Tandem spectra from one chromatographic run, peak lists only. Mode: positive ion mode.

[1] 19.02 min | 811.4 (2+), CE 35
       m/z     height
     666.1        133
     667.1         47
     680.1        474
     681.0        132
     722.7        206
     727.8         73
     736.6        999
     737.5        269
     788.1        179
     793.8         48
     994.5         63
    1065.5         87
    1066.7         40
    1164.7        221
    1165.7         95
    1221.6         74
    1222.6         49

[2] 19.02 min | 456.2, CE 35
       m/z     height
     307.1         59
     315.2        999
     316.3        192
     411.3         75
     428.2        414
     429.3        126
     438.1         43
     439.2        371
     440.3         77

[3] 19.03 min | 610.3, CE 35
       m/z     height
     195.1        198
     236.2         79
     365.2        147
     366.3         41
     368.2        139
     396.6        157
     397.3        969
     398.3        245
     436.4        111
     448.3        999
     449.3        227
     577.3        194
     578.4         67

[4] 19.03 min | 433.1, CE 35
       m/z     height
     271.1        999
     272.2        123

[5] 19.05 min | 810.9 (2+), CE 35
       m/z     height
     666.2        207
     680.1        612
     681.1        123
     722.7        139
     728.0         45
     736.7        999
     737.5        191
     788.2        136
     789.2         44
     793.2         78
     994.5         42
    1065.5         80
    1066.6         40
    1164.6        168
    1165.6        143
    1221.6         81
    1222.6         64

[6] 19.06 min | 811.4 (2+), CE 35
       m/z     height
     666.1        182
     666.9         42
     680.1        617
     681.2        113
     722.7        178
     728.4         53
     736.6        999
     737.5        241
     788.2        180
     789.2         58
     793.6         61
     994.4         45
    1065.5         77
    1164.6        187
    1165.6        108
    1166.6         44
    1221.6         84
    1222.7         64

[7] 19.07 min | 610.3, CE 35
       m/z     height
     195.1        128
     236.3         96
     365.3        118
     366.3         57
     368.3        110
     397.2        999
     398.3        276
     399.4         46
     436.2        147
     448.3        969
     449.4        269
     450.3         41
     577.4        260
     578.3         77
     592.3         42

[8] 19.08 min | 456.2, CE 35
       m/z     height
     307.0         83
     315.2        999
     316.2        183
     411.2         94
     421.0         48
     428.3        420
     429.3        106
     439.1        498
     440.1         75

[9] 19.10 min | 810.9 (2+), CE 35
       m/z     height
     666.1        150
     667.0         47
     680.1        593
     681.1         83
     722.7        151
     723.6         47
     727.8         67
     736.7        999
     737.6        167
     788.1        139
     788.9         54
     793.2         79
    1065.5        108
    1066.6         44
    1164.6        163
    1165.7        120
    1221.6         93
    1222.7         50

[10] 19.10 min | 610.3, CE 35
       m/z     height
     195.1        144
     236.3         75
     365.2        130
     366.3         45
     368.3        112
     395.3         47
     396.5         94
     397.3        921
     398.3        269
     436.1        150
     448.3        999
     449.2        241
     450.3         45
     577.3        240
     578.3         59
     592.3         41

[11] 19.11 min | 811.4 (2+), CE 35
       m/z     height
     666.0        298
     680.1        858
     681.1        216
     722.4        128
     723.1        168
     727.8         78
     736.4        999
     737.1        998
     738.0         98
     787.9        186
     788.7        144
     793.2        119
    1065.5        100
    1066.6         84
    1164.6        287
    1165.5        199
    1221.7         93
    1222.6         78

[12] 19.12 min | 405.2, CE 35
       m/z     height
     224.9        401
     258.1         80
     285.4         80
     298.3         66
     323.7         65
     333.2         56
     340.0         60
     349.3         55
     351.1        234
     356.7         57
     368.0        186
     368.9        343
     370.0         78
     386.4        999
     387.1        703
     388.2        304
     394.8         91
     395.6         45

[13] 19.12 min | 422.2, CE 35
       m/z     height
     225.2         99
     242.9        543
     351.3         59
     367.6         84
     368.6        516
     386.4        210
     387.0        999
     404.3        196
     404.9        765

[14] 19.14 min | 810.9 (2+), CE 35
       m/z     height
     665.8        167
     666.6        115
     679.8        581
     680.6        543
     722.7        206
     727.8         80
     736.4        953
     737.1        999
     787.9        117
     788.6        158
     793.2         78
     994.6         80
    1065.5        119
    1066.6         78
    1164.7        337
    1165.6        187
    1221.6        120
    1222.7         85

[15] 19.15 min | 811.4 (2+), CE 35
       m/z     height
     665.9        166
     666.7        167
     679.8        480
     680.6        469
     681.5         90
     722.7        288
     727.7        113
     736.4        999
     737.1        973
     738.0         87
     787.9        143
     788.7        209
     793.6        114
    1065.6        112
    1164.6        303
    1165.6        235
    1221.6        133
    1222.6         89

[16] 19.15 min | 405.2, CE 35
       m/z     height
     139.2         50
     151.0         51
     207.1         86
     212.0        110
     225.2        353
     241.3         80
     243.2         63
     283.3         57
     333.0         64
     350.9        268
     357.1         58
     368.7        341
     369.3         75
     370.9        125
     386.4        999
     387.3        939
     388.3        305
     396.4         70

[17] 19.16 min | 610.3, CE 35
       m/z     height
     195.2        137
     236.3         82
     365.3        104
     368.3         95
     396.5         95
     397.3        981
     398.3        221
     436.2        133
     448.3        999
     449.3        237
     577.3        218
     578.4         70

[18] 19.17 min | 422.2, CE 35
       m/z     height
     225.1         86
     243.0        363
     351.2         78
     367.5         52
     368.6        378
     369.3         60
     386.3         46
     386.9        999
     391.2         95
     403.0         49
     404.3        214
     404.9        513

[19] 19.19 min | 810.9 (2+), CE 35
       m/z     height
     666.1        307
     680.2        965
     681.0        145
     722.4        155
     723.2        214
     727.6         95
     736.3        747
     737.1        999
     788.2        295
     793.1        138
     793.9        139
    1065.5        135
    1066.6         91
    1164.6        262
    1165.6        206
    1166.6         86
    1221.7        111
    1222.7        102

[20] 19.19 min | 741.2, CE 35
       m/z     height
     287.1        999
     433.1         54
     449.2        159
     595.0        194

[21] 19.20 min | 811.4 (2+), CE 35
       m/z     height
     666.1        178
     680.0        365
     680.6        247
     681.5         48
     722.6        142
     727.7         64
     736.6        999
     737.6        236
     788.2        186
     789.1         60
     793.4         44
    1065.6         80
    1066.5         45
    1164.5        168
    1165.7        103
    1221.6         97
    1222.7         56

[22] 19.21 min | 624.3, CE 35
       m/z     height
     209.2        359
     341.2         48
     363.1         45
     381.2         71
     395.3        173
     411.3         88
     413.3        471
     439.1         80
     457.0        149
     475.2        134
     593.4        156
     607.3        999
     608.4        134

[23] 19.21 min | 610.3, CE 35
       m/z     height
     195.2        152
     236.2         78
     365.4         84
     368.3        115
     396.7        128
     397.3        911
     398.3        254
     436.2        157
     448.3        999
     449.3        270
     450.3         48
     577.3        282
     578.4         83

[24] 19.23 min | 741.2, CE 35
       m/z     height
     287.1        999
     433.2         47
     449.2         99
     595.0        186

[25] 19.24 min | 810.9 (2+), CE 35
       m/z     height
     665.9         67
     666.7         83
     680.1        574
     681.1        109
     722.6        143
     727.7         47
     736.6        999
     737.5        198
     787.8         98
     788.5        101
     793.1         82
     994.5         46
    1065.6         71
    1066.6         46
    1164.6        188
    1165.6        103
    1221.6         95
    1222.7         42

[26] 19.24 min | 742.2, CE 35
       m/z     height
     287.1        999
     288.2        122
     433.2         42
     449.0        130
     594.9        228
     596.0         58

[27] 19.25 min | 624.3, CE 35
       m/z     height
     195.1         57
     209.2        231
     381.2         69
     395.3        227
     411.3         69
     413.3        594
     450.4         57
     456.9         77
     475.0         63
     591.3         44
     593.4         98
     607.3        999
     608.3        123

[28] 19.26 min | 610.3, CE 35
       m/z     height
     195.2        184
     236.2         75
     365.4        125
     368.4        123
     395.3         43
     396.6        120
     397.3        999
     398.4        261
     399.4         43
     436.2        165
     448.3        998
     449.3        249
     450.4         52
     577.3        308
     578.3         90

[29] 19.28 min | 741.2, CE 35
       m/z     height
     287.2        999
     449.1        117
     595.0        220

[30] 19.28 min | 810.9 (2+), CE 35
       m/z     height
     665.9         70
     666.6        122
     680.1        599
     681.0        131
     722.4        101
     723.0         90
     727.9         60
     736.6        999
     737.6        182
     788.2        195
     789.2         44
     793.6         95
    1065.5         64
    1164.6        228
    1165.6        126
    1166.6         45
    1221.7         95
    1222.6         70

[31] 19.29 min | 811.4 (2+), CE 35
       m/z     height
     665.8        121
     666.6        212
     679.8        636
     680.5        494
     681.5        113
     722.4        195
     723.1        193
     727.7         72
     736.3        961
     737.1        999
     787.9        173
     788.6        168
     793.3        130
    1065.5        137
    1164.6        337
    1165.6        189
    1221.7        134
    1222.7        108

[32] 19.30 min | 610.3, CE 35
       m/z     height
     195.2        180
     236.2        115
     365.2        122
     368.2        153
     396.4         97
     397.3        999
     398.4        238
     436.2        171
     437.3         45
     448.3        953
     449.2        300
     577.3        283
     578.3         82

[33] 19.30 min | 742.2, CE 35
       m/z     height
     287.1        999
     288.3        110
     449.0        133
     450.2         41
     594.9        233
     596.0         64
     693.5         45

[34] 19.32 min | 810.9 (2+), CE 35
       m/z     height
     666.2        194
     667.0         41
     680.1        560
     681.0        143
     722.7        168
     727.7         67
     736.6        999
     737.5        178
     788.1        158
     789.1         42
     793.5        101
     994.5         48
    1065.5         87
    1066.5         44
    1164.6        206
    1165.5        124
    1221.7         87
    1222.7         58

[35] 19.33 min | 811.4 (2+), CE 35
       m/z     height
     666.1        264
     667.1         73
     680.1        866
     681.1        158
     722.4        141
     723.2        137
     736.4        999
     737.1        982
     738.0         87
     788.1        200
     789.0         80
     792.9         66
     793.7        102
    1065.6        140
    1164.6        226
    1165.6        168
    1221.6         90
    1222.6        117

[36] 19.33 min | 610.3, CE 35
       m/z     height
     195.1        187
     236.2         64
     365.2        136
     366.4         41
     368.2        109
     395.3         42
     396.4         70
     397.3        919
     398.3        244
     436.3        130
     448.3        999
     449.3        230
     577.4        244
     578.5         79
     592.3         44

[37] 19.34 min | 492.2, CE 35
       m/z     height
     191.2        107
     209.2        130
     227.1        999
     228.2         55
     288.9         93
     306.9         54
     395.3         93
     421.2        139
     439.0        264
     440.0         43
     456.9        399
     457.8         61
     474.3         83

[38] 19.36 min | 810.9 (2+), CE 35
       m/z     height
     666.1        154
     680.1        729
     681.1        149
     722.7        192
     727.9         81
     736.0         51
     736.6        999
     737.5        294
     788.1        142
     789.1         61
     793.6         86
     994.5         42
    1065.5        104
    1066.5         48
    1164.6        221
    1165.6         97
    1221.7         85
    1222.6         56

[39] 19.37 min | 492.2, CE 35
       m/z     height
     191.2        101
     209.2        123
     227.1        999
     228.1         64
     395.1         90
     421.2        163
     439.1        232
     456.9        446
     474.9         51

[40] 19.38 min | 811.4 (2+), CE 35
       m/z     height
     665.8        131
     666.6        118
     679.9        491
     680.5        539
     722.5        111
     723.2        118
     727.7        108
     736.4        820
     737.1        999
     787.9        138
     788.6        154
     793.7        113
    1065.5        129
    1066.6         86
    1164.6        259
    1165.6        216
    1221.6        127
    1222.7         87

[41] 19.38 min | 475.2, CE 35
       m/z     height
     191.1        163
     209.2         57
     227.2        999
     247.1         55
     248.6         41
     249.3         59
     327.3         61
     344.2        125
     395.2        117
     403.2         45
     421.1        114
     439.1        231
     440.4         59
     441.3         40
     455.6         41
     456.4        245
     457.1        757
     458.4         57

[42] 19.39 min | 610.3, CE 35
       m/z     height
     195.1        128
     236.3         68
     365.2        137
     366.3         70
     368.3         88
     397.2        999
     398.3        246
     436.3        101
     448.2        941
     449.3        208
     577.4        231
     578.4         72

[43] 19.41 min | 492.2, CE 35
       m/z     height
     191.2        100
     209.2        134
     227.1        999
     228.1         67
     395.2         93
     421.2        199
     439.0        225
     456.9        448
     458.1         42
     474.8         50

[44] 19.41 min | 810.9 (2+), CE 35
       m/z     height
     666.1        135
     679.9        271
     680.6        259
     722.7        154
     727.6         49
     736.6        999
     737.6        206
     788.1        151
     789.0         52
     793.2         70
    1065.6         72
    1164.6        167
    1165.6        105
    1221.6         72
    1222.6         57

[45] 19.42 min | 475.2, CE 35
       m/z     height
     191.3        100
     209.2        138
     227.3        999
     247.2        111
     327.2         82
     329.2         63
     344.2         72
     360.1         40
     395.3         79
     409.8         46
     421.2        142
     439.2        320
     440.8         46
     456.5        405
     457.2        561

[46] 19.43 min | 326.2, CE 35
       m/z     height
     163.0         55
     268.2        201
     269.2         57
     308.3        100
     308.9        999

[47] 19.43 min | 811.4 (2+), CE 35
       m/z     height
     666.1        168
     667.1         42
     680.1        532
     680.9         89
     722.7        157
     727.7         42
     736.6        999
     737.7        189
     788.1        165
     793.2         73
     794.2         44
    1065.6         54
    1164.6        165
    1165.5        110
    1221.6         75
    1222.6         45

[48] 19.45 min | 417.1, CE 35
       m/z     height
     255.2        999
     256.1        125

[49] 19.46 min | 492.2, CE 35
       m/z     height
     191.2         93
     209.2        165
     227.2        999
     228.2         53
     395.2         88
     421.2        192
     439.1        251
     456.9        431
     474.9         53

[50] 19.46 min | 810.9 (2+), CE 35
       m/z     height
     666.0        194
     680.1        547
     681.0        139
     722.6        166
     723.6         61
     727.8         72
     736.7        999
     737.6        231
     788.2        146
     793.6         76
    1065.5        109
    1066.6         72
    1164.6        202
    1165.6        123
    1221.7        103
    1222.7         72

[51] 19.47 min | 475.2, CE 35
       m/z     height
     191.3        153
     207.2         92
     209.3        182
     225.4         97
     227.3        999
     247.1         67
     322.1         89
     327.2        204
     328.4         97
     395.3        209
     404.7        134
     421.1        108
     423.0         87
     438.9        376
     441.0         75
     456.2        261
     457.2        755
     463.0         78

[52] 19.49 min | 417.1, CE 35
       m/z     height
     255.1        999
     256.1        127

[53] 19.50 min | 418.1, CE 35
       m/z     height
     255.1        999
     256.2        158

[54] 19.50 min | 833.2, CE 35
       m/z     height
     255.1        971
     417.1        999
     802.5         62
     809.4         41
     810.2         45

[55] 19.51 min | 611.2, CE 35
       m/z     height
     195.2         52
     287.1        999
     397.2        268
     398.3         87
     436.1         51
     448.3        319
     449.2        325
     577.3         70

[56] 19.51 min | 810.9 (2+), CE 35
       m/z     height
     666.2        135
     679.9        307
     680.6        391
     722.6        175
     727.6         40
     736.7        999
     737.5        137
     788.1        160
     793.2         64
     794.1         43
     994.6         54
    1065.5         67
    1066.5         55
    1164.6        165
    1165.6         88
    1221.6         75
    1222.6         65

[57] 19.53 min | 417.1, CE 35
       m/z     height
     255.1        999
     256.2        127

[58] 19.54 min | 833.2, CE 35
       m/z     height
     255.2        794
     417.2        999

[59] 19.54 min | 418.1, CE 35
       m/z     height
     255.1        999
     256.1        148

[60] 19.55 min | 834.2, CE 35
       m/z     height
     255.1        694
     256.2         41
     417.1        999
     418.2         70

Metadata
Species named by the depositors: Glycine max
Instrument: LTQ-FT (Thermo Fisher Scientific)
Sample: tissue: green seed; organism: Glycine max; cultivar: Koitozairai
Study: Comparison of seed metabolites among soybean varieties
